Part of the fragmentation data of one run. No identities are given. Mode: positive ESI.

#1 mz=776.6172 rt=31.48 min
#Product m/z	Int. (%)
392.198	31
465.055	5
482.554	3
492.211	11
493.527	4
505.216	3
506.382	3
510.326	5
524.097	7
591.354	32
615.084	4
634.180	12
635.195	100
716.002	6
733.055	69
733.620	11
758.421	13
759.332	5

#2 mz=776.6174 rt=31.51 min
#Product m/z	Int. (%)
236.902	7
311.215	4
338.277	4
385.123	5
392.064	32
492.198	8
506.213	12
507.533	4
524.217	7
540.542	5
591.206	45
633.482	6
634.359	16
635.156	100
642.778	4
733.200	79
758.091	20
759.161	5

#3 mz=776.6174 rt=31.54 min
#Product m/z	Int. (%)
385.257	12
390.003	6
392.350	12
492.190	7
506.257	6
524.101	10
538.280	10
591.134	27
591.645	8
617.831	6
633.321	7
634.444	8
635.197	100
635.725	29
654.925	6
733.261	79
740.074	7
758.027	15

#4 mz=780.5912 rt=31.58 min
#Product m/z	Int. (%)
294.173	15
364.088	5
389.148	31
390.142	10
391.219	3
392.115	100
417.145	3
418.158	4
639.151	5
762.110	8
762.619	4

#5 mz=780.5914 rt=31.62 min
#Product m/z	Int. (%)
294.201	16
364.101	4
389.131	30
390.092	9
392.143	100
418.229	3
639.198	4
762.288	10

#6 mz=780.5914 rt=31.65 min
#Product m/z	Int. (%)
294.197	14
364.084	3
389.133	29
390.115	5
391.434	5
392.144	100
418.220	2
639.327	3
762.279	10

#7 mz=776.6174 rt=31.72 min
#Product m/z	Int. (%)
294.193	2
392.169	11
395.170	2
413.924	3
465.166	6
492.499	5
494.248	2
524.075	7
591.346	17
593.495	2
635.189	74
716.123	2
718.619	2
730.192	3
733.155	100
758.510	5

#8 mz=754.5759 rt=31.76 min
#Product m/z	Int. (%)
294.178	11
363.125	17
364.120	4
392.134	100
736.241	9

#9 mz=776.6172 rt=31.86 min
#Product m/z	Int. (%)
392.049	4
413.971	4
483.090	3
492.237	2
524.255	4
591.308	12
633.368	3
634.460	7
635.258	58
670.409	3
733.205	100
758.081	2

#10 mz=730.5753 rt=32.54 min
#Product m/z	Int. (%)
266.173	11
294.253	13
313.038	2
320.348	2
339.091	19
364.071	63
367.149	17
378.181	2
392.104	100
418.128	31
446.188	8
589.051	3
712.275	18

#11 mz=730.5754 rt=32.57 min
#Product m/z	Int. (%)
266.245	12
294.190	11
313.155	5
320.297	2
339.081	16
364.125	90
367.163	28
392.119	100
418.100	41
446.237	9
589.183	4
712.281	24

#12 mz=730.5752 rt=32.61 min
#Product m/z	Int. (%)
266.171	14
294.187	9
313.206	3
339.120	15
364.127	100
367.153	27
392.125	84
418.159	36
446.142	5
589.198	3
712.275	19

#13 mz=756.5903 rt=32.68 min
#Product m/z	Int. (%)
292.225	9
320.160	2
339.075	5
367.108	22
390.108	100
392.107	5
393.207	8
394.164	3
418.073	28
446.430	3
615.254	13
738.244	12

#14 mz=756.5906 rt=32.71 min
#Product m/z	Int. (%)
292.164	7
320.263	2
339.138	4
364.238	2
367.124	18
390.110	100
392.087	4
393.125	5
418.108	28
446.261	5
615.166	9
738.242	12

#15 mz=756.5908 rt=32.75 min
#Product m/z	Int. (%)
292.195	8
339.163	4
364.191	3
367.117	20
390.123	100
392.202	2
393.118	4
418.109	30
446.133	9
615.213	11
738.178	11

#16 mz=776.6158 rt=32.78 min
#Product m/z	Int. (%)
294.086	8
313.116	27
385.283	9
389.960	10
392.160	24
492.245	10
518.369	8
540.875	13
579.286	11
591.435	25
599.216	10
635.259	100
652.445	15
713.208	12
733.319	86
756.008	11
758.161	33
758.979	29

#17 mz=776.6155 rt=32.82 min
#Product m/z	Int. (%)
385.086	7
390.262	11
392.122	45
579.380	7
590.546	6
591.169	46
634.657	23
635.296	100
652.360	34
659.419	9
688.466	10
729.206	10
729.878	8
732.839	25
733.371	54
749.370	12
757.770	7
758.615	11

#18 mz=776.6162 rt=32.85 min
#Product m/z	Int. (%)
265.046	5
283.289	5
370.940	7
390.003	8
392.189	16
430.372	6
464.091	14
465.364	6
552.040	6
566.196	6
579.335	7
589.126	5
591.281	10
635.137	100
652.534	14
729.861	7
732.786	37
733.335	44

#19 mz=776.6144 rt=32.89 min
#Product m/z	Int. (%)
385.212	10
392.026	21
436.219	10
438.426	16
478.183	14
525.286	17
591.323	42
630.423	16
634.888	100
635.395	82
637.122	9
676.443	11
694.250	31
732.873	23
733.489	74
740.951	12
744.443	12
758.345	25

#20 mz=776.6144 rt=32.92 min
#Product m/z	Int. (%)
341.031	25
364.204	9
385.162	10
392.193	23
436.083	11
534.710	7
591.129	28
603.405	12
633.363	15
635.052	38
635.657	17
652.456	10
659.485	13
699.528	9
733.196	100
736.029	8
758.322	23
759.087	29

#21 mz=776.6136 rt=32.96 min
#Product m/z	Int. (%)
308.218	8
341.137	25
392.241	14
446.145	20
508.084	15
591.264	28
603.211	13
635.337	100
652.547	34
685.296	9
699.031	12
713.127	11
729.756	16
732.951	92
733.659	26
754.251	12
759.088	15
767.335	15

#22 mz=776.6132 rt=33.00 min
#Product m/z	Int. (%)
341.102	20
392.089	31
488.876	13
492.106	9
532.548	8
538.335	22
579.582	12
591.382	14
635.077	66
635.615	11
676.541	9
716.612	10
730.048	10
733.301	100
733.865	18
744.779	10
757.795	10
758.585	53

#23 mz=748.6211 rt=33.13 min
#Product m/z	Int. (%)
329.294	6
364.165	25
430.753	5
432.925	8
481.217	5
510.156	15
561.381	7
606.378	13
607.341	100
613.165	7
626.863	6
649.306	13
702.313	9
703.084	7
705.320	17
730.067	33
730.765	27
739.153	10

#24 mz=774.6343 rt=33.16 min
#Product m/z	Int. (%)
285.291	3
390.148	7
427.158	2
481.230	3
505.077	3
546.428	3
612.315	3
632.363	7
633.364	40
647.956	4
650.535	3
657.197	3
675.118	2
714.132	3
731.294	100
732.233	9
755.554	9
756.454	14

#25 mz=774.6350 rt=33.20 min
#Product m/z	Int. (%)
296.682	4
327.166	3
427.144	8
505.164	9
506.297	6
510.437	3
536.516	10
631.210	11
632.171	6
632.736	8
633.313	54
700.846	3
727.733	8
731.366	100
732.465	11
755.172	9
755.780	5
756.319	23

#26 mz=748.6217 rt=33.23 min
#Product m/z	Int. (%)
354.865	7
356.950	16
364.271	18
429.245	8
432.746	7
478.489	8
479.292	8
490.673	8
509.271	15
510.280	32
565.082	15
605.227	12
606.386	16
607.288	100
649.155	24
705.332	50
729.559	8
730.453	53

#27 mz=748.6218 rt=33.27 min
#Product m/z	Int. (%)
342.938	13
355.148	11
356.870	6
364.241	15
435.022	5
492.817	10
510.214	56
605.275	11
606.189	26
606.705	17
607.469	100
630.395	11
648.300	13
649.173	11
688.533	6
703.107	6
705.191	22
730.394	52

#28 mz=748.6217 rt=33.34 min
#Product m/z	Int. (%)
364.157	8
430.770	10
478.399	15
491.153	13
506.676	8
510.281	75
565.226	10
606.341	100
607.507	55
630.401	16
640.606	11
648.118	10
649.097	12
705.407	17
714.496	11
729.787	40
730.408	37
730.965	7

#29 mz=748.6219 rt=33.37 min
#Product m/z	Int. (%)
390.159	5
431.879	11
478.249	17
479.278	8
491.025	5
510.298	54
565.328	13
606.301	100
607.297	24
619.565	9
630.406	17
645.927	7
648.139	11
648.837	8
705.414	9
714.796	5
729.876	29
730.518	39

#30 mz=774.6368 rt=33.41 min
#Product m/z	Int. (%)
390.179	7
446.235	4
470.094	3
505.247	5
506.161	6
510.155	5
591.298	3
603.383	3
619.043	3
632.414	25
633.385	33
639.168	4
656.395	7
713.779	3
731.342	100
732.472	7
755.023	5
756.338	12

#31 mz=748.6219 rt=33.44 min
#Product m/z	Int. (%)
430.762	8
478.109	9
479.208	8
492.113	8
510.284	67
565.220	21
606.351	100
607.348	21
630.096	12
630.618	8
647.877	10
648.396	16
649.062	7
702.231	7
705.341	20
730.441	31
731.136	7
736.070	6

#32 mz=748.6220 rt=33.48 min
#Product m/z	Int. (%)
430.955	11
432.470	14
433.042	7
492.284	25
509.235	8
510.214	75
565.498	8
605.222	15
606.245	100
607.094	26
607.642	21
630.339	17
646.333	6
647.882	13
648.660	13
659.417	6
705.347	9
730.306	48

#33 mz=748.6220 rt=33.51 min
#Product m/z	Int. (%)
364.196	7
411.127	6
430.887	9
478.062	10
510.286	60
565.191	22
565.734	6
605.418	15
606.258	100
607.303	17
628.466	6
629.614	12
630.366	6
647.817	13
705.206	16
729.434	6
730.117	24
730.752	27

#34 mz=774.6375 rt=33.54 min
#Product m/z	Int. (%)
427.086	6
463.101	9
492.332	4
504.310	10
505.281	7
508.352	4
508.993	4
510.234	27
632.283	29
632.994	12
633.505	18
675.171	5
714.191	5
727.077	5
731.388	100
732.325	4
755.518	10
756.236	10

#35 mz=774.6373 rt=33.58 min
#Product m/z	Int. (%)
427.119	3
478.412	3
482.149	3
504.237	17
505.232	7
505.967	5
508.558	3
510.369	28
591.163	12
631.445	4
632.347	38
633.280	27
715.332	4
728.119	3
731.307	100
732.245	10
756.278	12
756.787	4

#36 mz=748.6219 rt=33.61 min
#Product m/z	Int. (%)
364.279	7
417.179	5
427.148	7
430.864	10
478.381	23
492.113	10
492.826	6
510.204	100
565.120	23
605.661	15
606.425	77
607.426	28
630.044	8
630.644	8
640.814	8
705.417	20
729.650	7
730.361	45

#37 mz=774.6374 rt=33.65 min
#Product m/z	Int. (%)
390.076	3
482.291	4
504.219	10
505.100	14
510.175	23
536.208	3
558.787	3
591.396	10
619.618	3
631.326	4
632.324	32
633.180	27
655.989	6
714.049	5
727.707	6
731.282	100
732.572	10
755.358	3

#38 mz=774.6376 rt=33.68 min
#Product m/z	Int. (%)
390.089	6
427.219	8
492.363	4
504.229	10
505.391	5
506.237	4
509.401	3
510.270	32
591.352	8
632.324	18
633.457	9
666.426	4
674.449	3
675.035	3
731.305	100
732.322	10
756.243	4
756.745	4

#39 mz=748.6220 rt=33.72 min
#Product m/z	Int. (%)
357.012	8
478.165	31
492.327	16
510.219	90
565.540	10
605.276	12
605.857	14
606.398	100
607.352	35
629.502	8
630.337	15
647.797	12
648.361	21
649.169	7
705.498	17
729.380	7
730.394	36
731.198	6

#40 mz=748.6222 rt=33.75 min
#Product m/z	Int. (%)
357.038	10
478.173	21
492.256	8
510.211	100
564.975	9
565.497	21
606.334	47
607.228	21
618.844	6
630.319	24
647.158	16
648.121	13
649.248	9
683.285	5
705.380	13
714.252	12
720.259	10
730.306	41

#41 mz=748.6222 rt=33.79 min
#Product m/z	Int. (%)
430.378	6
431.021	7
431.841	7
478.278	31
479.226	7
492.301	21
510.179	100
565.346	18
605.472	8
606.368	53
607.070	13
607.617	10
629.704	15
630.422	16
648.121	20
705.269	8
729.699	9
730.468	28

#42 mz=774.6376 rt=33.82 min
#Product m/z	Int. (%)
453.968	6
492.304	7
504.230	17
505.105	15
506.046	7
510.316	66
587.127	6
591.203	11
632.345	55
633.508	19
673.438	10
675.281	6
713.166	8
714.355	18
720.955	7
731.328	100
755.268	9
756.515	18

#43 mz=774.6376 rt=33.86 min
#Product m/z	Int. (%)
390.093	12
427.199	10
448.946	5
471.036	5
492.039	9
504.225	13
510.309	50
536.327	10
579.408	6
591.319	24
632.402	18
633.289	49
656.368	14
703.129	6
714.628	10
731.289	100
732.340	6
755.976	36

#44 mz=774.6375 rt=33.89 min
#Product m/z	Int. (%)
292.320	9
295.041	6
478.240	15
482.379	6
503.663	8
504.395	40
510.322	100
591.249	30
601.051	6
631.176	7
632.313	49
633.374	89
657.490	16
692.577	14
727.286	8
728.256	14
731.407	85
756.246	34

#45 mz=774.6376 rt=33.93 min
#Product m/z	Int. (%)
482.134	11
492.136	15
504.110	24
505.264	11
510.246	90
551.196	8
591.369	28
630.453	11
632.260	100
633.416	47
640.992	9
643.396	20
715.575	16
728.383	17
731.376	92
755.299	26
755.865	14
756.740	14

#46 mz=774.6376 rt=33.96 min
#Product m/z	Int. (%)
252.887	10
390.031	23
427.168	19
434.112	12
504.186	31
505.316	19
510.248	98
591.078	30
609.370	10
632.268	68
633.392	86
656.258	10
727.992	27
728.571	19
731.427	100
737.865	22
755.561	27
756.423	14

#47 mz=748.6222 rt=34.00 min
#Product m/z	Int. (%)
356.936	13
393.082	11
428.256	16
430.445	12
432.004	12
478.230	28
510.234	38
605.556	15
606.378	100
607.436	18
630.132	20
630.691	23
640.595	17
649.045	11
712.408	12
714.576	15
729.964	59
730.564	29

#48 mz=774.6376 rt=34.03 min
#Product m/z	Int. (%)
370.997	11
492.124	17
504.244	34
508.199	12
510.201	100
543.383	10
591.168	18
602.455	17
632.293	90
633.369	48
638.333	13
658.639	12
673.874	10
728.584	11
731.353	99
752.041	14
756.108	12
756.684	19

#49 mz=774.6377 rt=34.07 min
#Product m/z	Int. (%)
220.957	15
477.222	9
506.391	12
510.262	50
590.926	12
632.246	37
633.289	80
645.121	12
650.698	8
681.949	7
697.320	12
728.000	13
729.112	9
731.290	100
732.539	7
755.056	8
755.747	20
756.357	50

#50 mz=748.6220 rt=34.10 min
#Product m/z	Int. (%)
222.125	10
355.928	14
408.322	14
428.308	18
430.985	12
432.941	11
510.300	73
565.330	11
606.342	64
607.298	29
630.338	46
647.944	33
683.495	11
705.418	17
729.182	16
729.758	15
730.468	100
741.936	14

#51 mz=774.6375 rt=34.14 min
#Product m/z	Int. (%)
449.996	15
489.960	10
492.077	32
504.325	23
510.210	60
536.142	10
582.456	10
591.362	38
621.281	14
632.591	25
633.397	100
656.365	10
728.551	19
731.439	97
743.134	10
755.913	15
756.703	28
758.917	13

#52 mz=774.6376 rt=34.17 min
#Product m/z	Int. (%)
439.947	8
492.214	15
503.288	20
504.306	44
510.211	56
546.210	6
585.368	6
591.497	18
633.302	49
653.253	11
654.713	9
656.622	26
663.456	7
714.469	8
728.136	22
729.697	6
731.429	100
732.330	24

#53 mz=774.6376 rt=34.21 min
#Product m/z	Int. (%)
390.238	12
504.416	6
510.282	41
547.083	8
591.243	13
630.336	10
632.282	7
633.115	58
633.801	10
673.927	11
681.193	6
714.530	7
728.333	20
729.039	6
731.271	100
732.499	11
752.625	5
756.503	12

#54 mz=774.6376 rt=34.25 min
#Product m/z	Int. (%)
369.992	8
390.053	7
510.266	19
517.196	6
564.711	7
591.328	12
603.815	11
632.335	9
632.905	7
633.458	23
700.956	5
710.059	5
727.981	18
728.599	15
731.278	100
732.411	10
750.632	8
756.806	8

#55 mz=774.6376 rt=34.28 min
#Product m/z	Int. (%)
355.079	7
369.442	6
407.050	6
427.227	8
441.448	6
510.270	51
591.503	8
605.958	7
632.396	16
633.362	24
656.280	5
710.196	5
713.691	7
728.240	10
731.364	100
753.681	7
755.890	16
764.533	13

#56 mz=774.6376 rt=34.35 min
#Product m/z	Int. (%)
427.047	9
476.197	7
510.127	13
512.384	6
533.778	7
591.054	6
611.031	6
626.160	8
633.273	26
645.287	8
675.294	6
676.115	6
688.398	7
728.144	36
731.245	100
738.130	14
738.917	16
756.472	21

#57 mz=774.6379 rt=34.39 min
#Product m/z	Int. (%)
280.965	7
301.191	7
370.951	15
390.388	16
446.967	7
482.289	7
510.300	9
633.500	45
645.339	13
675.459	10
692.119	7
715.365	19
722.358	7
728.001	13
731.199	100
731.793	12
756.161	17
757.198	7

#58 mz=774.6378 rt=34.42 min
#Product m/z	Int. (%)
306.247	20
390.054	9
492.054	10
510.233	75
538.151	12
550.203	14
633.381	100
659.296	13
666.368	9
727.746	23
728.382	10
730.357	28
731.333	98
732.451	23
740.380	10
746.972	10
756.407	9
765.150	13

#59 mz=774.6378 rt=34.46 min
#Product m/z	Int. (%)
237.083	11
242.877	7
281.194	14
380.199	9
390.198	7
428.879	8
449.704	9
510.361	27
518.215	7
532.527	9
632.811	27
633.340	56
641.195	8
728.254	10
729.602	9
731.364	100
732.378	10
756.463	19

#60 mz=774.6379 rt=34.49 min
#Product m/z	Int. (%)
327.111	7
354.785	9
369.663	11
390.324	14
427.301	7
464.037	7
505.956	16
524.285	10
632.973	26
633.491	35
675.203	9
730.780	20
731.416	100
751.040	7
752.707	9
757.180	14
758.275	8
765.818	17

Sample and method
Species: Homo sapiens
Preparation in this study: Lipid extraction from cultured fibroblasts; lipidomics by LC-MS.
Run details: genotype: PEX11 knockdown; material: fibroblast cells; treatment: human cytomegalovirus infection
Data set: MetaboLights MTBLS652 - GNPS Infection-Induced Peroxisome Biogenesis Is a Metabolic Strategy for Herpesvirus Replication
